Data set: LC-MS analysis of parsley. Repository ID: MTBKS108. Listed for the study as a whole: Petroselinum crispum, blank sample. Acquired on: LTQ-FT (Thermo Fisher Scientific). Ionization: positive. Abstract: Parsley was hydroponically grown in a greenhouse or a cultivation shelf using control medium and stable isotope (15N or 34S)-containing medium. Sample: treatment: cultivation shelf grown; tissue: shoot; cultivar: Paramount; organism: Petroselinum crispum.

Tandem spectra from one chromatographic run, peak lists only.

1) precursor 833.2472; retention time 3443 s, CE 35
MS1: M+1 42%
(271.0949 75)|(272.0655 7)|(433.0477 9)|(519.1407 100)|
(520.1454 16)|(585.2891 11)|(815.2800 4)

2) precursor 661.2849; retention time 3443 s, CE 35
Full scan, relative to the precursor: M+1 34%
(270.9875 16)|(330.9203 3)|(389.3624 3)|(458.6842 3)|
(506.1885 5)|(513.3059 4)|(538.2393 7)|(583.3782 3)|
(599.4198 5)|(611.2464 4)|(613.3612 4)|(615.7736 3)|
(617.4431 69)|(625.5117 8)|(628.2029 4)|(629.3822 21)|
(642.7498 34)|(643.4828 100)

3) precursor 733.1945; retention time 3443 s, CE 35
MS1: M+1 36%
(271.0882 100)|(475.0341 5)|(485.2352 5)|(519.1501 47)|
(647.1562 9)|(714.5450 8)

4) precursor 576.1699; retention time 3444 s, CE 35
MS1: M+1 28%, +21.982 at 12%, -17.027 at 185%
(271.2143 10)|(285.0034 13)|(311.3734 9)|(335.1309 12)|
(395.2190 100)|(396.1600 91)|(415.2693 7)|(422.3720 7)|
(429.3066 11)|(432.9297 7)|(447.0859 10)|(464.9975 29)|
(466.1033 9)|(478.4149 8)|(484.8996 6)|(502.3378 9)|
(511.1563 11)|(521.4801 6)|(522.6520 15)|(533.2928 10)|
(540.3326 12)|(541.3361 16)|(546.6546 8)|(548.9511 8)|
(558.1259 30)|(558.8890 51)|(559.5601 47)|(568.6506 7)

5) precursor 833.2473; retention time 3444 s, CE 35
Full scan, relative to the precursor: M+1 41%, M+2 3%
(271.0543 100)|(272.1065 29)|(273.0262 4)|(433.1699 15)|
(433.9740 3)|(519.1249 92)|(520.1486 67)|(521.2673 19)|
(585.5612 6)|(586.2916 10)|(587.3027 5)|(816.4762 3)|
(817.3653 5)

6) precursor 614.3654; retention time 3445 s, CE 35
(289.1635 11)|(315.1949 11)|(345.0724 7)|(365.3187 8)|
(416.1741 9)|(431.1610 10)|(431.8887 13)|(436.7814 12)|
(448.9927 26)|(449.9772 46)|(451.7708 9)|(484.9169 10)|
(493.3442 12)|(509.9376 9)|(521.2243 7)|(541.6155 11)|
(560.7432 6)|(569.4683 97)|(570.4171 34)|(572.9370 10)|
(578.4846 6)|(579.4177 12)|(583.5119 7)|(595.4581 100)|
(596.2957 100)|(597.3040 30)|(598.4199 13)|(605.4694 13)

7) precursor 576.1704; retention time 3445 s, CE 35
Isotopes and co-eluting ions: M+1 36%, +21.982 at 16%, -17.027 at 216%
(311.2360 12)|(333.2191 10)|(360.3126 10)|(385.3519 21)|
(395.2332 94)|(396.2222 96)|(407.7740 12)|(408.9908 13)|
(411.3480 15)|(428.9214 25)|(439.4115 13)|(446.3712 12)|
(447.1094 30)|(448.2194 10)|(454.3640 10)|(465.0501 19)|
(466.1211 18)|(485.2971 11)|(486.7617 13)|(500.9479 10)|
(502.4481 14)|(503.2155 10)|(526.7690 10)|(533.2869 16)|
(535.1774 10)|(540.3950 22)|(558.4296 46)|(559.3326 100)

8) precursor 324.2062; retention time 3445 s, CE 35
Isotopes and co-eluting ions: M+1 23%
(212.1621 3)|(268.1645 100)

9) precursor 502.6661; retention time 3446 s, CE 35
(219.2305 5)|(263.1488 4)|(271.1047 100)|(310.3777 3)|
(318.0953 4)|(356.1148 6)|(381.3505 5)|(394.8550 9)|
(419.1289 4)|(421.9485 6)|(425.1869 3)|(442.0767 4)|
(458.1099 11)|(466.3259 12)|(467.3766 8)|(484.2690 36)|
(485.3182 17)|(493.4049 7)

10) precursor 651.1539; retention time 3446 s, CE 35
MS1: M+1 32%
(271.0713 100)|(272.1530 14)|(433.0843 5)|(475.1221 3)|
(519.1376 60)|(520.2137 14)|(565.1143 5)

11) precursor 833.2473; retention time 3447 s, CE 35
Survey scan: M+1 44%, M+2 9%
(271.0867 94)|(272.0791 23)|(433.1948 9)|(519.2029 100)|
(520.2164 39)|(521.2780 9)|(586.2505 9)|(587.3599 6)|
(816.3504 4)|(817.3009 3)

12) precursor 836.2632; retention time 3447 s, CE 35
(271.0600 87)|(272.0875 19)|(433.2014 7)|(434.2782 4)|
(475.1161 3)|(519.1841 100)|(520.1556 34)|(521.1617 13)|
(587.4623 9)|(817.2942 7)

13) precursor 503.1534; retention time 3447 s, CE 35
(255.1476 6)|(271.1319 100)|(343.2982 3)|(395.2203 28)|
(445.2840 4)|(459.1531 4)|(484.1808 6)|(485.3178 19)

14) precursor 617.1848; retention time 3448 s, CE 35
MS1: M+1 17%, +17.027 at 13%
(287.2315 8)|(305.0671 6)|(315.2251 9)|(339.2642 5)|
(362.8553 5)|(421.8665 5)|(441.3173 11)|(452.1978 9)|
(483.4018 6)|(527.3551 5)|(541.8080 9)|(551.7988 8)|
(555.5062 15)|(556.5473 5)|(559.1133 5)|(569.3957 8)|
(571.7303 8)|(572.7047 7)|(573.5057 26)|(574.3914 5)|
(577.1695 5)|(581.4304 15)|(582.4204 6)|(585.3447 11)|
(587.8375 5)|(590.1873 5)|(599.3289 100)|(600.3791 42)

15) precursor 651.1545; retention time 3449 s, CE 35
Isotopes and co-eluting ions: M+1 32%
(271.1149 100)|(272.1293 13)|(433.1252 5)|(475.2266 4)|
(519.1469 57)|(520.2283 13)|(565.0868 6)

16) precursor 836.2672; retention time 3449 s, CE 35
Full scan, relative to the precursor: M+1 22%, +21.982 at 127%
(271.1063 88)|(272.1514 16)|(433.0319 8)|(434.0919 3)|
(519.1877 100)|(520.2283 33)|(569.2242 3)|(587.3961 7)|
(588.4415 4)

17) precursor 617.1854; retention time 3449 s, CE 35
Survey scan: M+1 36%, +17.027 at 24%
(227.1231 4)|(287.3026 4)|(304.9835 5)|(328.2319 3)|
(420.3371 4)|(441.3253 6)|(452.2190 3)|(461.5450 5)|
(465.4734 3)|(471.4900 4)|(492.3567 4)|(526.6720 3)|
(557.6984 4)|(563.6014 3)|(571.5807 4)|(572.6789 6)|
(573.4059 11)|(579.1946 3)|(581.7672 12)|(590.0110 5)|
(599.3818 100)|(600.3630 39)|(601.1884 4)

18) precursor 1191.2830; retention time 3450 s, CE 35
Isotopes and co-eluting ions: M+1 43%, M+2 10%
(341.0040 14)|(519.3116 32)|(526.7632 23)|(730.6602 23)|
(804.5328 30)|(826.7670 28)|(830.5398 20)|(851.2397 50)|
(852.6290 12)|(866.4713 55)|(881.0225 20)|(942.8282 10)|
(943.5461 17)|(994.2098 37)|(1015.1674 31)|(1043.4727 31)|
(1056.5466 13)|(1066.2708 19)|(1070.9939 57)|(1104.8979 47)|
(1115.8982 86)|(1127.9075 12)|(1129.4690 10)|(1140.7504 18)|
(1173.8350 100)

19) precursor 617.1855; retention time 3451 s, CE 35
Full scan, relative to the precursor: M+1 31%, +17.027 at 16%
(271.3178 4)|(286.9482 5)|(305.1151 14)|(309.1584 5)|
(452.3354 8)|(469.3351 7)|(482.4825 5)|(487.4234 4)|
(504.3738 4)|(514.2200 4)|(517.5714 5)|(527.3683 5)|
(536.1450 4)|(555.1874 4)|(556.6642 4)|(571.0911 8)|
(572.4988 12)|(573.5139 21)|(574.4675 5)|(580.3099 8)|
(581.1441 7)|(584.3422 8)|(585.4184 6)|(588.4273 4)|
(598.2717 50)|(599.4133 100)|(600.3481 4)|(601.6037 6)

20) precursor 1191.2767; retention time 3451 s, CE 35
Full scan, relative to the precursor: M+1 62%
(537.2511 27)|(623.1853 18)|(779.0167 21)|(866.7083 17)|
(943.6920 39)|(951.7196 43)|(962.2047 31)|(991.7590 13)|
(996.3851 23)|(1026.4523 88)|(1028.0629 100)|(1037.5620 42)|
(1045.0042 31)|(1105.4854 33)|(1145.2664 9)|(1146.5759 21)|
(1148.1738 76)|(1148.9011 31)|(1152.3018 38)|(1172.5486 67)|
(1173.3923 59)

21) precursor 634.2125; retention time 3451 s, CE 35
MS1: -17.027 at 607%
(271.1476 9)|(301.0838 9)|(303.1912 9)|(305.1778 11)|
(308.2454 13)|(339.7759 7)|(358.3804 7)|(359.4199 7)|
(391.3420 7)|(457.2501 13)|(480.1475 11)|(496.5005 9)|
(498.1687 7)|(504.3380 21)|(508.2770 18)|(510.6057 11)|
(558.3852 12)|(561.0226 14)|(572.6266 8)|(573.5087 16)|
(589.4414 37)|(590.4728 17)|(597.5207 30)|(601.3627 56)|
(602.2601 27)|(615.2905 100)|(616.2856 82)|(617.1517 11)

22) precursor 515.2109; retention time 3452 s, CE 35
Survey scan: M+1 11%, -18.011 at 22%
(231.1788 16)|(249.1915 25)|(265.2001 15)|(267.2431 29)|
(327.0759 14)|(365.4090 13)|(367.2358 11)|(374.3753 11)|
(380.9279 18)|(386.3286 12)|(394.4003 56)|(407.3267 11)|
(425.4456 21)|(426.1947 16)|(432.0187 11)|(438.8627 12)|
(451.4111 24)|(452.8001 14)|(455.7501 10)|(470.7687 33)|
(479.3305 13)|(487.4355 12)|(496.7313 57)|(497.4772 100)|
(498.2823 24)|(499.9108 22)|(503.0348 10)|(506.2906 15)

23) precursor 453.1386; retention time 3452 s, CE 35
(147.0191 100)|(165.0549 8)|(231.0700 4)|(254.8777 5)|
(271.1998 11)|(273.1679 5)|(289.0779 16)|(291.1227 74)|
(296.9995 6)|(309.0169 16)|(330.8066 8)|(349.0583 5)|
(351.1657 16)|(353.3866 7)|(362.3438 6)|(366.3516 5)|
(386.0838 5)|(389.4291 11)|(391.0797 5)|(394.2294 7)|
(407.1830 6)|(417.2864 9)|(425.2849 4)|(430.7108 4)|
(434.1620 27)|(435.2826 61)|(436.2339 7)|(446.0984 4)

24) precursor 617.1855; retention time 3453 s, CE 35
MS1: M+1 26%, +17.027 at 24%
(298.9807 7)|(327.3535 12)|(349.2328 6)|(367.0770 4)|
(369.3334 5)|(418.4883 4)|(428.4354 6)|(434.2812 5)|
(453.1667 5)|(466.3472 5)|(490.4978 5)|(543.1048 5)|
(552.9355 4)|(555.4571 10)|(561.1722 5)|(569.4058 4)|
(572.3945 15)|(573.3797 24)|(580.4590 11)|(581.4579 16)|
(584.0712 8)|(585.1648 10)|(588.4713 5)|(597.3628 6)|
(598.4312 35)|(599.3122 100)|(600.2642 8)|(608.6732 5)

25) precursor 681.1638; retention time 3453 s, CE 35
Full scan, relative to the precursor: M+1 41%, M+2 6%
(258.1852 5)|(286.2071 11)|(301.1249 100)|(463.0720 4)|
(549.2454 49)|(595.2273 6)

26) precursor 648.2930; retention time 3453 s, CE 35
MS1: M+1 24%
(275.1419 4)|(291.2553 4)|(317.3201 5)|(373.2388 11)|
(375.4487 3)|(444.1371 6)|(501.3289 20)|(519.2383 100)|
(548.3228 4)|(573.4076 30)|(603.4240 3)|(615.3059 3)|
(629.2764 11)|(630.2970 15)

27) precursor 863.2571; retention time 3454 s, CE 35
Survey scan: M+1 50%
(258.0208 3)|(271.2014 5)|(286.1608 10)|(301.1365 76)|
(463.1447 9)|(549.2086 100)|(615.4326 9)|(844.3242 4)|
(845.3188 4)

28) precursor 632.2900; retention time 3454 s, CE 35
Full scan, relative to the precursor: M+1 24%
(213.0069 13)|(230.9799 18)|(249.1071 71)|(267.0801 19)|
(269.2400 7)|(301.1701 7)|(306.1635 16)|(325.2862 8)|
(357.1059 23)|(375.3380 8)|(399.8414 6)|(479.1443 11)|
(496.8401 56)|(497.5846 5)|(499.2332 6)|(503.3568 25)|
(514.2990 7)|(515.0991 14)|(532.2984 21)|(557.5019 6)|
(582.3701 8)|(587.3093 48)|(588.3336 21)|(596.6135 9)|
(599.2050 7)|(600.0972 10)|(613.3353 100)|(614.3970 67)

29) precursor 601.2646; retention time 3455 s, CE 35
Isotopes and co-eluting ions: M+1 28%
(448.1839 15)|(511.3047 5)|(539.2817 20)|(540.3366 8)|
(555.4634 5)|(557.3207 5)|(565.3679 21)|(566.3204 8)|
(583.2596 100)

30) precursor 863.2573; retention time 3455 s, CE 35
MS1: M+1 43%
(258.1021 4)|(271.1436 4)|(286.1837 9)|(301.1672 77)|
(463.0396 11)|(505.2007 4)|(519.1420 4)|(549.0878 100)|
(615.3992 7)|(844.3506 4)

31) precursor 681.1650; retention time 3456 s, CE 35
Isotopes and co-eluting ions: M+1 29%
(258.1163 4)|(286.1331 12)|(301.1031 100)|(463.1454 6)|
(505.2178 5)|(549.1035 58)|(595.1467 7)|(662.2892 3)|
(663.2067 3)

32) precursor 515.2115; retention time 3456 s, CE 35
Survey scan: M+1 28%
(249.2246 21)|(260.9977 6)|(267.1500 12)|(289.2960 8)|
(307.0601 8)|(345.0415 13)|(346.1615 7)|(353.2487 7)|
(378.9937 7)|(381.3517 9)|(391.1242 6)|(394.2769 10)|
(395.3467 8)|(422.9811 13)|(426.4554 13)|(433.6664 9)|
(441.1989 6)|(451.1700 6)|(455.3552 13)|(459.4622 6)|
(468.4341 6)|(473.9496 6)|(479.1147 15)|(488.3951 22)|
(496.4943 33)|(497.3727 100)|(505.5377 9)|(506.4899 14)

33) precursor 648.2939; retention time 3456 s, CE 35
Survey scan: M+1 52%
(274.1172 3)|(291.2687 4)|(317.3018 7)|(373.3378 10)|
(444.2031 5)|(501.3754 17)|(519.3140 100)|(573.4571 27)|
(603.0729 5)|(629.4419 10)|(630.4379 15)

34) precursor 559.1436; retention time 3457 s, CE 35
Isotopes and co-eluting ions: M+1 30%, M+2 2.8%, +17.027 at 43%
(252.1930 10)|(271.1910 10)|(275.2642 16)|(308.1700 8)|
(371.3639 8)|(379.4148 15)|(391.4481 18)|(397.2053 10)|
(403.4179 17)|(456.7139 11)|(464.7452 10)|(473.1389 10)|
(481.3718 9)|(497.8071 15)|(513.2734 8)|(515.3755 12)|
(523.2274 9)|(527.2524 19)|(528.3215 8)|(529.4312 12)|
(531.1048 13)|(532.4020 11)|(535.3939 8)|(540.3675 45)|
(541.2116 100)|(541.9111 21)|(549.7432 21)|(550.3871 15)

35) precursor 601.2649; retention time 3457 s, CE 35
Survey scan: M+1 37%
(436.3154 3)|(448.2297 17)|(511.2153 6)|(539.3449 23)|
(540.3691 8)|(555.4528 6)|(557.4097 4)|(565.3132 24)|
(566.3986 12)|(583.2930 100)

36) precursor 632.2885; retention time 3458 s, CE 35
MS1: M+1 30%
(203.0547 9)|(213.1862 12)|(231.1133 27)|(249.1261 79)|
(266.9708 22)|(287.1542 12)|(306.2420 9)|(356.8180 13)|
(438.2130 9)|(449.3921 8)|(461.4346 10)|(478.8793 37)|
(496.9772 56)|(503.3459 12)|(532.2216 13)|(569.2574 10)|
(570.4250 9)|(580.0720 11)|(587.3709 47)|(588.3696 30)|
(595.9233 9)|(597.1412 10)|(599.1490 9)|(600.3724 8)|
(603.1221 7)|(613.2989 100)|(614.2209 93)|(622.5345 12)

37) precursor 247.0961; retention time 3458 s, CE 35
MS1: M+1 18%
(174.9751 32)|(229.0805 100)

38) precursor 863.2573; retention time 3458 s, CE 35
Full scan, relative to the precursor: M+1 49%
(258.0773 3)|(286.1353 7)|(301.1057 63)|(302.1809 6)|
(463.0833 9)|(549.1728 100)|(550.1725 17)|(615.2269 7)|
(845.3997 3)

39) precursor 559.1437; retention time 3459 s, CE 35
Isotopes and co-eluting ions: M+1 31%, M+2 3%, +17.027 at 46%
(231.1727 9)|(243.0391 9)|(274.1556 9)|(301.1100 15)|
(310.1936 13)|(335.0469 10)|(368.3670 10)|(379.1309 29)|
(380.1893 8)|(385.2456 8)|(395.7195 15)|(416.3104 10)|
(438.2771 14)|(439.7250 9)|(444.7747 27)|(455.7633 17)|
(461.1334 18)|(477.2396 8)|(492.4329 8)|(505.2239 21)|
(510.0349 10)|(513.3426 19)|(515.4332 25)|(522.3963 19)|
(529.3066 18)|(531.0377 15)|(540.5444 54)|(541.3514 100)

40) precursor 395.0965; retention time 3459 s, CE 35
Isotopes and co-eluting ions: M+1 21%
(119.0261 5)|(146.9467 100)|(164.9951 4)|(231.0775 3)|
(291.1501 11)|(376.4442 3)|(377.2818 16)

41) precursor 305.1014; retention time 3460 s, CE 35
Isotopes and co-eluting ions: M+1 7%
(203.0255 100)

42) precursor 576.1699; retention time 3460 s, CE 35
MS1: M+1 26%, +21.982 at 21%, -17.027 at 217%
(164.8826 6)|(217.2461 9)|(231.0573 7)|(271.2639 8)|
(272.9843 6)|(285.0790 7)|(289.3452 5)|(329.2358 6)|
(359.0922 14)|(395.2606 100)|(421.1681 8)|(426.2649 9)|
(430.5031 8)|(433.7921 6)|(436.1962 6)|(441.4608 7)|
(445.3130 25)|(447.1860 14)|(486.5272 7)|(503.8779 5)|
(528.4363 7)|(539.3481 8)|(545.3363 9)|(547.1295 6)|
(554.3845 8)|(555.3303 5)|(557.4205 43)|(558.4509 64)

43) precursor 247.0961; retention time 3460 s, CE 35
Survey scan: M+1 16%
(174.9638 33)|(229.0928 100)

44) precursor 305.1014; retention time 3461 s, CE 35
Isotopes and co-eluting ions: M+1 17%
(203.0146 100)

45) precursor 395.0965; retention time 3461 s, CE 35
(118.9386 4)|(146.9625 100)|(165.0699 5)|(231.0659 5)|
(291.1765 13)|(377.1872 18)

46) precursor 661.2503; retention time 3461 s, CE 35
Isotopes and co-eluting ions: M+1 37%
(271.1212 4)|(508.2448 5)|(611.3221 45)|(629.2494 100)|
(642.6919 15)|(643.3080 96)

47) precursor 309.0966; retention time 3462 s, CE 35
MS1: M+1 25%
(147.0517 100)|(164.9745 8)|(203.1623 7)|(205.1125 7)|
(206.1664 8)|(213.2357 8)|(233.0255 3)|(263.1165 5)|
(264.2390 6)|(265.1697 3)|(267.2090 4)|(273.1685 11)|
(280.2108 9)|(281.0890 5)|(291.1946 85)|(291.9877 3)|
(300.3129 8)

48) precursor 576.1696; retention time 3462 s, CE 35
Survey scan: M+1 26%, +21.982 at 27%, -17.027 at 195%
(217.1124 5)|(219.2319 4)|(255.0813 4)|(289.0959 5)|
(309.3109 7)|(348.3022 4)|(359.1878 4)|(380.0403 4)|
(393.1888 6)|(395.2564 100)|(405.3880 5)|(413.4455 8)|
(435.3896 8)|(445.4614 16)|(447.2717 13)|(452.3892 17)|
(456.3859 4)|(495.2694 6)|(514.9177 6)|(531.3139 5)|
(532.8592 3)|(539.1137 8)|(540.0797 5)|(555.0840 7)|
(557.2715 31)|(558.3035 39)|(559.2851 5)|(566.6847 8)

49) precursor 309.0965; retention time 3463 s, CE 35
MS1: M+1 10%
(146.9682 100)|(165.0887 8)|(179.0272 5)|(203.2090 5)|
(204.1055 5)|(205.0097 4)|(206.0345 10)|(206.9729 3)|
(213.1790 6)|(249.1686 3)|(263.1373 7)|(264.2693 4)|
(267.0707 4)|(273.1679 5)|(280.1047 7)|(281.1924 5)|
(290.2578 15)|(291.2147 56)|(300.3425 5)

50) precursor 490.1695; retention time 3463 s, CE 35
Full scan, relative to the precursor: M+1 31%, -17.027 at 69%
(221.1528 7)|(225.1592 10)|(242.1768 14)|(285.7707 9)|
(311.1771 8)|(325.2886 8)|(341.3658 8)|(343.3671 9)|
(357.1617 7)|(358.3803 8)|(381.2565 18)|(415.3383 11)|
(432.2425 14)|(440.1905 9)|(441.0744 12)|(442.6804 15)|
(443.6884 11)|(445.3773 34)|(446.3255 21)|(448.0502 13)|
(452.9054 10)|(458.1460 17)|(462.2046 11)|(471.3498 55)|
(472.3439 100)|(473.8924 7)|(474.9738 13)|(475.7517 11)

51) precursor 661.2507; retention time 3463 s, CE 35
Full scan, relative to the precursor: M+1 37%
(611.3609 48)|(628.5939 8)|(629.2972 100)|(642.8017 14)|
(643.4359 93)
